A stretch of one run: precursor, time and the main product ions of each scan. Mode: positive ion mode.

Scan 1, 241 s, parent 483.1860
> (85.0294) 3
> (109.0288) 2
> (123.1183) 2
> (127.0393) 6
> (153.0187) 100
> (154.0223) 9
> (171.0282) 12
> (253.1409) 3
> (297.0614) 7
> (315.0726) 8
> (316.0749) 2
> (318.0378) 5
> (319.0410) 9
> (320.0400) 2
> (333.0617) 27
> (334.0652) 53
> (335.0664) 14
> (481.1685) 5

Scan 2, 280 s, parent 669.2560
> (145.0261) 7
> (147.0436) 17
> (167.0327) 7
> (167.0728) 10
> (177.0549) 100
> (178.0593) 9
> (181.0503) 6
> (207.0665) 6
> (221.0809) 11
> (321.0940) 9
> (337.1086) 7
> (339.1063) 10
> (365.1265) 14
> (383.1477) 26
> (384.1555) 9
> (622.0329) 36
> (623.0327) 7
> (667.1638) 11

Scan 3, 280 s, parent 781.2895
> (97.0298) 11
> (149.0967) 6
> (167.0350) 31
> (167.0712) 6
> (177.0545) 100
> (189.0862) 4
> (207.0666) 12
> (207.1390) 18
> (217.0848) 5
> (245.0806) 15
> (273.0789) 6
> (291.0859) 35
> (292.0911) 5
> (303.0475) 4
> (309.0964) 10
> (319.1066) 5
> (469.1538) 5
> (557.1560) 6

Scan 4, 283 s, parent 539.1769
> (137.0601) 4
> (167.0340) 47
> (167.0698) 4
> (168.0374) 5
> (177.0554) 6
> (193.0495) 3
> (221.0784) 13
> (222.0825) 4
> (247.0637) 3
> (327.0531) 3
> (342.0725) 6
> (345.0611) 3
> (359.1123) 4
> (360.0833) 7
> (375.1068) 100
> (376.1118) 22
> (377.1207) 8
> (537.2674) 7

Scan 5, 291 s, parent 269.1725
> (119.0504) 4
> (123.0433) 4
> (147.0431) 4
> (153.0183) 38
> (169.0678) 6
> (197.0566) 5
> (215.0708) 8
> (243.0653) 7
> (269.1724) 100

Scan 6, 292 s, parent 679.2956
> (97.0292) 14
> (109.1004) 4
> (133.0968) 5
> (135.1192) 4
> (137.0627) 5
> (151.0399) 5
> (167.0334) 28
> (177.0547) 100
> (178.0582) 11
> (189.0920) 5
> (193.1601) 10
> (207.0646) 5
> (209.1530) 5
> (211.1708) 14
> (245.0806) 23
> (291.0848) 49
> (292.0948) 7
> (309.0972) 8

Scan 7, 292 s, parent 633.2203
> (123.1150) 12
> (127.1147) 7
> (137.0574) 6
> (167.0666) 7
> (169.1226) 17
> (177.0487) 7
> (191.0737) 5
> (303.0484) 100
> (303.1252) 12
> (304.0538) 17
> (631.2438) 5

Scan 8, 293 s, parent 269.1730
> (91.0565) 18
> (119.0486) 16
> (149.0238) 24
> (153.0184) 100
> (169.0643) 25
> (197.0585) 21
> (215.0712) 71
> (243.0660) 41
> (253.0482) 32
> (269.1739) 75

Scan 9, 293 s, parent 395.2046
> (181.0877) 5
> (191.1025) 5
> (207.0682) 3
> (225.1101) 3
> (227.0886) 100
> (228.0941) 6
> (393.2235) 16
> (395.2064) 27

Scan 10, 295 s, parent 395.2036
> (147.0460) 3
> (181.0863) 3
> (191.1057) 8
> (209.1152) 3
> (227.0892) 100
> (228.0948) 11
> (375.2145) 3
> (393.2254) 20
> (395.2062) 19

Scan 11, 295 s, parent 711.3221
> (97.0299) 7
> (167.0332) 13
> (175.0398) 3
> (177.0516) 4
> (207.0653) 56
> (208.0695) 5
> (211.1734) 6
> (275.0895) 10
> (276.0962) 4
> (321.0949) 12
> (322.1047) 3
> (339.1081) 5
> (421.1646) 4
> (423.1768) 3
> (447.1021) 7
> (465.1182) 100
> (466.1216) 15
> (467.1245) 3

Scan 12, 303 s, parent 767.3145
> (97.0287) 12
> (145.0286) 7
> (167.0339) 31
> (175.1505) 8
> (177.0551) 100
> (178.0581) 12
> (191.1444) 4
> (193.1603) 9
> (207.0714) 5
> (211.1681) 31
> (217.0832) 5
> (227.0641) 4
> (245.0797) 13
> (273.0768) 6
> (291.0859) 52
> (292.0918) 9
> (309.0969) 14
> (377.2242) 4

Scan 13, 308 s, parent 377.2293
> (375.2168) 7
> (377.2301) 100

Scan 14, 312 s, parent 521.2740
> (138.0661) 2
> (155.9518) 2
> (193.0514) 4
> (353.1620) 4
> (369.1464) 6
> (370.1536) 3
> (477.2512) 2
> (521.2743) 100

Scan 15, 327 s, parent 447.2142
> (88.0387) 6
> (133.0654) 13
> (158.0486) 6
> (172.1113) 22
> (228.1758) 39
> (229.1774) 9
> (244.0993) 6
> (252.1047) 10
> (254.1546) 10
> (270.1104) 100
> (271.1161) 13
> (308.1723) 8
> (326.1768) 41
> (329.1471) 6
> (343.1952) 6
> (373.1442) 7
> (385.2171) 19
> (429.1989) 25

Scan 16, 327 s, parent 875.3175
> (135.1173) 9
> (177.0556) 6
> (247.0632) 7
> (261.1483) 18
> (273.1473) 7
> (289.0711) 7
> (333.0984) 6
> (381.1704) 100
> (382.1724) 25
> (395.1817) 9
> (405.1727) 7
> (423.1809) 75
> (424.1856) 15
> (585.2131) 8
> (669.2347) 7
> (670.2377) 8
> (687.2421) 16
> (705.2594) 18

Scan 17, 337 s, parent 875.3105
> (163.0381) 4
> (261.1482) 35
> (262.1516) 5
> (285.1492) 4
> (289.0699) 3
> (301.0736) 4
> (381.1698) 40
> (382.1730) 10
> (395.1851) 6
> (405.1688) 6
> (423.1805) 100
> (424.1837) 27
> (425.1872) 5
> (585.2159) 3
> (687.2451) 7
> (688.2480) 3
> (705.2543) 7
> (706.2608) 4

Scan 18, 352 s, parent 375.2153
> (373.1994) 4
> (375.2159) 100

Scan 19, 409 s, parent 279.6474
> (81.0720) 21
> (86.0957) 24
> (104.1072) 64
> (112.9917) 55
> (118.9204) 18
> (124.9999) 50
> (131.0003) 25
> (136.9317) 56
> (139.0311) 23
> (149.0165) 17
> (154.9402) 22
> (162.9463) 42
> (180.9578) 49
> (184.0728) 100
> (198.9676) 31
> (210.9679) 33
> (216.9794) 25
> (228.9816) 16

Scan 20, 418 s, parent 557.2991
> (83.0866) 5
> (85.1025) 8
> (95.0870) 11
> (109.1012) 14
> (123.1151) 12
> (221.2253) 5
> (239.2363) 48
> (240.2430) 12
> (257.2507) 15
> (313.2733) 100
> (314.2789) 31
> (331.2807) 6
> (555.2997) 5
> (557.3000) 10

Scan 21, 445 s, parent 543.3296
> (227.0894) 5
> (375.2137) 35
> (376.2174) 5
> (449.2027) 4
> (541.3176) 9
> (541.3776) 4
> (543.3300) 100

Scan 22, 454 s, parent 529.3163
> (165.0899) 3
> (209.1144) 35
> (210.1197) 3
> (219.0636) 17
> (225.1085) 2
> (343.1884) 4
> (359.2222) 3
> (365.1937) 22
> (366.1888) 3
> (405.1863) 10
> (406.1929) 2
> (527.3336) 16
> (529.3141) 100

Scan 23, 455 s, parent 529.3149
> (209.1147) 25
> (210.1199) 4
> (219.0624) 20
> (220.0681) 6
> (263.0918) 6
> (343.1948) 6
> (359.2244) 6
> (361.2028) 4
> (365.1931) 24
> (405.1884) 12
> (406.1840) 6
> (527.3362) 21
> (529.3138) 100

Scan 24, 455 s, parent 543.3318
> (209.1129) 4
> (339.1885) 2
> (375.2174) 3
> (419.2032) 10
> (420.2090) 2
> (541.3337) 17
> (543.3290) 100

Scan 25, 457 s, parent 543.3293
> (177.0554) 10
> (209.1117) 13
> (357.2095) 4
> (391.2054) 3
> (419.2017) 8
> (541.3334) 40
> (543.3292) 100

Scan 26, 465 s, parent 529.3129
> (151.1137) 3
> (209.1153) 33
> (210.1219) 4
> (211.0951) 5
> (219.0650) 12
> (225.1065) 6
> (341.2068) 3
> (359.2049) 3
> (375.2072) 6
> (405.1892) 8
> (406.1808) 3
> (526.3207) 10
> (527.3340) 19
> (529.3144) 100

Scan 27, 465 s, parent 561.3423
> (209.1127) 7
> (309.1686) 9
> (359.1905) 4
> (391.2062) 5
> (392.2124) 4
> (393.2228) 16
> (394.2255) 4
> (559.3211) 13
> (561.3401) 100

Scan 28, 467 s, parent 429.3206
> (97.0656) 6
> (151.1123) 18
> (152.1191) 6
> (336.2575) 6
> (367.1793) 5
> (429.3178) 100

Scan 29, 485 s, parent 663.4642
> (622.0248) 4
> (663.4650) 100

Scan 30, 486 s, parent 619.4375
> (269.9356) 4
> (289.9436) 5
> (309.9517) 4
> (331.9519) 8
> (351.9643) 5
> (353.9540) 4
> (393.9713) 18
> (413.9744) 13
> (415.9728) 13
> (455.9864) 16
> (457.9818) 5
> (475.9951) 19
> (477.9890) 37
> (478.9887) 4
> (540.0066) 100
> (541.0079) 9
> (558.0178) 33
> (619.4391) 53

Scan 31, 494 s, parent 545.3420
> (209.1160) 23
> (375.2134) 27
> (376.2159) 11
> (377.2307) 100
> (378.2327) 21
> (379.2339) 4
> (501.3631) 5
> (543.3269) 21
> (545.3461) 92

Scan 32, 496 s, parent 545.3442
> (209.1139) 12
> (375.2148) 45
> (376.2172) 8
> (377.2292) 72
> (378.2289) 18
> (501.3527) 6
> (543.3307) 13
> (545.3455) 100

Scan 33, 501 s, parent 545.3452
> (209.1156) 8
> (374.2113) 1
> (375.2184) 3
> (377.2317) 14
> (378.2329) 3
> (493.2643) 2
> (521.2500) 2
> (543.2943) 2
> (543.3317) 3
> (545.3454) 100

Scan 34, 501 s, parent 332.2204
> (149.0553) 4
> (160.0748) 9
> (198.0906) 64
> (199.0933) 11
> (230.1171) 68
> (231.1219) 12
> (254.1536) 100
> (255.1572) 15
> (286.1779) 31
> (287.1846) 9

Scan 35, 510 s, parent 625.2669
> (393.9705) 3
> (413.9767) 2
> (415.9699) 2
> (455.9850) 2
> (466.2383) 2
> (475.9939) 3
> (477.9898) 5
> (538.2579) 6
> (539.2623) 2
> (540.0067) 13
> (541.0102) 2
> (558.0177) 5
> (565.2466) 5
> (566.2522) 3
> (581.2785) 2
> (622.0294) 100
> (623.0333) 24
> (625.2668) 13

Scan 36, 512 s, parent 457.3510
> (139.0363) 3
> (457.3501) 100

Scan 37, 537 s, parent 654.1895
> (494.1519) 12
> (495.1570) 4
> (496.1566) 4
> (520.1238) 2
> (521.1448) 3
> (522.1302) 4
> (523.1616) 2
> (539.2414) 8
> (540.2402) 2
> (594.1692) 100
> (595.1725) 31
> (596.1704) 40
> (597.1683) 13
> (615.2565) 2
> (654.1881) 3

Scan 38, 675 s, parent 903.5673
> (503.2455) 6
> (521.2491) 3
> (537.2432) 9
> (538.2548) 20
> (539.2551) 8
> (565.2426) 25
> (566.2457) 10
> (581.2761) 5
> (607.2540) 11
> (608.2594) 5
> (624.2563) 7
> (625.2675) 61
> (626.2698) 27
> (627.2731) 8
> (885.5475) 14
> (886.5500) 10
> (901.5966) 6
> (903.5660) 100

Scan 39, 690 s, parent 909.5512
> (537.2271) 22
> (538.2302) 8
> (555.2327) 18
> (556.2374) 6
> (581.2137) 11
> (582.2232) 8
> (587.2654) 10
> (588.2672) 4
> (613.2390) 14
> (614.2457) 5
> (631.2545) 100
> (632.2580) 32
> (633.2608) 7
> (634.2587) 4
> (909.5509) 90

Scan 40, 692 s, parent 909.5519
> (537.2274) 19
> (555.2363) 21
> (556.2339) 13
> (557.2373) 4
> (581.2213) 13
> (587.2609) 12
> (588.2720) 6
> (613.2449) 14
> (614.2397) 11
> (615.2547) 5
> (631.2505) 100
> (632.2564) 38
> (633.2621) 10
> (909.5499) 89

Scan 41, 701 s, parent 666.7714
> (651.7797) 13
> (652.1171) 7
> (664.4882) 9
> (666.7728) 100

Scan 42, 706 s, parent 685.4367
> (683.4348) 3
> (685.4354) 100

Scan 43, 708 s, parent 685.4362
> (685.2943) 1
> (685.4363) 100

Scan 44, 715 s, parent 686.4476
> (275.1658) 4
> (452.2839) 9
> (475.2908) 4
> (670.7868) 7
> (671.1144) 4
> (671.4523) 5
> (683.4413) 5
> (686.4503) 100

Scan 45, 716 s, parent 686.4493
> (475.2921) 4
> (670.7807) 5
> (671.1184) 8
> (671.4455) 6
> (683.4396) 5
> (686.4520) 100

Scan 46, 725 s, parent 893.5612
> (538.2385) 2
> (539.1319) 2
> (539.2430) 100
> (540.2467) 39
> (541.2487) 5
> (542.2369) 2
> (555.2318) 1
> (583.2333) 3
> (584.2300) 3
> (614.2538) 4
> (615.2585) 30
> (616.2621) 11
> (617.2579) 4
> (893.5571) 43

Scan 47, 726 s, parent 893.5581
> (538.2361) 3
> (539.2421) 100
> (540.2454) 37
> (541.2500) 7
> (583.2286) 5
> (584.2344) 1
> (614.2502) 4
> (615.2572) 31
> (616.2605) 11
> (617.2600) 2
> (893.5566) 46

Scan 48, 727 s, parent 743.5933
> (333.2072) 6
> (335.2170) 41
> (336.2245) 11
> (741.5890) 7
> (743.5950) 100

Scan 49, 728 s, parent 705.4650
> (417.2477) 7
> (476.2939) 6
> (690.1250) 10
> (705.4633) 100

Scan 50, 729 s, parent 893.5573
> (538.2356) 1
> (539.2437) 100
> (540.2459) 36
> (541.2496) 7
> (542.2371) 2
> (555.2358) 1
> (570.2597) 1
> (571.2645) 1
> (583.2343) 3
> (584.2333) 2
> (614.2511) 3
> (615.2596) 26
> (616.2614) 9
> (617.2691) 1
> (893.5565) 35

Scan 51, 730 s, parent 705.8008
> (452.2869) 8
> (533.3347) 5
> (690.1359) 7
> (690.4590) 8
> (705.7973) 100

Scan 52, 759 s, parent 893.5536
> (539.0944) 3
> (539.1550) 3
> (539.2444) 100
> (540.2462) 38
> (541.2463) 6
> (570.2674) 3
> (571.2585) 3
> (583.2406) 4
> (614.2501) 3
> (615.2601) 45
> (616.2625) 21
> (617.2698) 6
> (893.5555) 70

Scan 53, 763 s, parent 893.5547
> (538.2435) 7
> (539.2441) 100
> (540.2416) 36
> (541.2130) 6
> (541.2551) 9
> (583.2343) 9
> (614.2354) 9
> (615.2586) 76
> (616.2621) 29
> (617.2642) 8
> (725.5812) 5
> (726.5964) 6
> (893.5555) 95

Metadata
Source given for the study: food metagenome
Mass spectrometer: maXis
Food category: food_source_plant
Method: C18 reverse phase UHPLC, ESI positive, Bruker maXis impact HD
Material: Tea_herbal
Setting: solid material, frozen
Extract: ethanol-water (19:1)
Study: GFOP - Food - Beverage - Data set 1
Accession: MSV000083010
